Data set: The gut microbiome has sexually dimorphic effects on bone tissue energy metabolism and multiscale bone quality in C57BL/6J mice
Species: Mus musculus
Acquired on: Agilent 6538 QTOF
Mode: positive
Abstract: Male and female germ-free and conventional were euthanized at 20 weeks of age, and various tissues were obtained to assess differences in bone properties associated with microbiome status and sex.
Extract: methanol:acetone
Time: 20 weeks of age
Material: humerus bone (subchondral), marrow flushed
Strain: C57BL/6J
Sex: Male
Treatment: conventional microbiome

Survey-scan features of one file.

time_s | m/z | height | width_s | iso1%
969 | 297.158 | 1.4e3 | 11 | -
969 | 245.095 | 1.2e3 | 61 | -
969 | 218.915 | 1.2e3 | 56 | -
969 | 100.074 | 8.6e2 | 14 | -
970 | 214.910 | 2.4e3 | 10 | -
970 | 102.123 | 1.3e3 | 12 | -
970 | 158.946 | 1.1e3 | 16 | -
970 | 110.056 | 1.1e3 | 45 | -
970 | 156.957 | 8.8e2 | 11 | -
970 | 300.910 | 8.3e2 | 23 | -
971 | 288.918 | 1.2e3 | 46 | -
971 | 212.140 | 1.2e3 | 26 | -
973 | 102.127 | 1.3e3 | 38 | -
973 | 124.152 | 1.0e3 | 20 | -
974 | 104.104 | 1.4e3 | 22 | -
974 | 295.188 | 1.4e3 | 29 | -
974 | 290.938 | 9.6e2 | 12 | -
974 | 324.886 | 7.7e2 | 14 | -
981 | 217.103 | 4.1e3 | 27 | -
981 | 214.910 | 2.8e3 | 12 | -
981 | 285.276 | 2.1e3 | 7 | -
981 | 381.291 | 1.5e3 | 78 | -
981 | 243.936 | 1.2e3 | 40 | -
981 | 195.909 | 1.2e3 | 7 | -
982 | 106.062 | 1.6e3 | 287 | -
982 | 118.907 | 1.3e3 | 11 | -
982 | 149.042 | 9.0e2 | 19 | -
984 | 214.915 | 3.4e3 | 45 | -
984 | 143.991 | 1.7e3 | 10 | -
985 | 205.905 | 1.7e3 | 80 | -
986 | 126.961 | 1.5e3 | 22 | -
986 | 105.008 | 1.1e3 | 18 | -
986 | 136.045 | 9.7e2 | 20 | -
988 | 126.062 | 1.2e3 | 15 | -
988 | 135.001 | 1.1e3 | 34 | -
988 | 100.074 | 1.1e3 | 15 | -
989 | 160.982 | 3.0e3 | 40 | -
989 | 294.896 | 2.3e3 | 150 | -
989 | 231.900 | 1.2e3 | 12 | -
989 | 265.881 | 1.0e3 | 22 | -
989 | 267.113 | 9.9e2 | 15 | -
991 | 158.959 | 1.4e3 | 8 | -
991 | 184.883 | 1.3e3 | 25 | -
991 | 110.974 | 1.2e3 | 11 | -
991 | 120.949 | 1.0e3 | 12 | -
992 | 110.941 | 2.3e3 | 18 | -
992 | 161.977 | 1.4e3 | 18 | -
992 | 130.155 | 1.3e3 | 19 | -
992 | 262.918 | 1.2e3 | 25 | -
993 | 201.883 | 1.0e3 | 8 | -
993 | 178.024 | 1.0e3 | 15 | -
995 | 114.955 | 2.0e3 | 26 | -
995 | 285.276 | 1.8e3 | 10 | -
995 | 270.912 | 9.6e2 | 12 | -
996 | 138.101 | 4.7e3 | 27 | -
996 | 168.951 | 1.6e3 | 29 | -
996 | 297.164 | 1.4e3 | 34 | -
996 | 369.345 | 7.4e2 | 11 | -
997 | 240.953 | 1.9e3 | 20 | -
1000 | 126.997 | 1.4e3 | 37 | -
1001 | 100.939 | 2.1e3 | 35 | -
1001 | 220.932 | 1.5e3 | 33 | -
1003 | 143.995 | 1.9e3 | 59 | -
1003 | 305.154 | 1.4e3 | 18 | -
1003 | 130.982 | 1.3e3 | 23 | -
1003 | 231.249 | 9.5e2 | 44 | -
1004 | 110.970 | 1.4e3 | 40 | -
1004 | 1521.951 | 1.2e3 | 98 | -
1005 | 126.961 | 1.6e3 | 18 | -
1007 | 200.950 | 9.9e2 | 15 | -
1008 | 226.948 | 2.3e3 | 312 | -
1008 | 161.977 | 1.6e3 | 46 | -
1008 | 139.002 | 1.3e3 | 10 | -
1010 | 137.106 | 2.0e3 | 14 | -
1010 | 342.231 | 1.3e3 | 12 | -
1011 | 184.883 | 1.3e3 | 15 | -
1011 | 111.943 | 1.3e3 | 11 | -
1012 | 168.951 | 2.2e3 | 16 | -
1012 | 120.949 | 1.4e3 | 27 | -
1012 | 133.008 | 1.2e3 | 22 | -
1012 | 109.099 | 1.1e3 | 19 | -
1014 | 102.944 | 1.9e3 | 8 | -
1014 | 269.129 | 1.1e3 | 11 | -
1016 | 217.103 | 3.7e3 | 10 | -
1016 | 248.893 | 1.5e3 | 37 | -
1016 | 111.940 | 1.4e3 | 12 | -
1018 | 425.210 | 1.3e3 | 12 | -
1018 | 126.062 | 1.3e3 | 23 | -
1019 | 214.910 | 2.2e3 | 8 | -
1019 | 134.940 | 1.7e3 | 40 | -
1023 | 138.097 | 5.2e3 | 74 | -
1023 | 243.936 | 1.2e3 | 19 | -
1025 | 301.134 | 1.9e3 | 154 | -
1025 | 113.935 | 1.2e3 | 11 | -
1025 | 193.972 | 9.6e2 | 10 | -
1026 | 130.155 | 1.4e3 | 30 | -
1026 | 110.056 | 1.0e3 | 26 | -
1027 | 214.915 | 2.7e3 | 12 | -
1027 | 132.063 | 1.7e3 | 72 | -
1027 | 109.073 | 1.2e3 | 12 | -
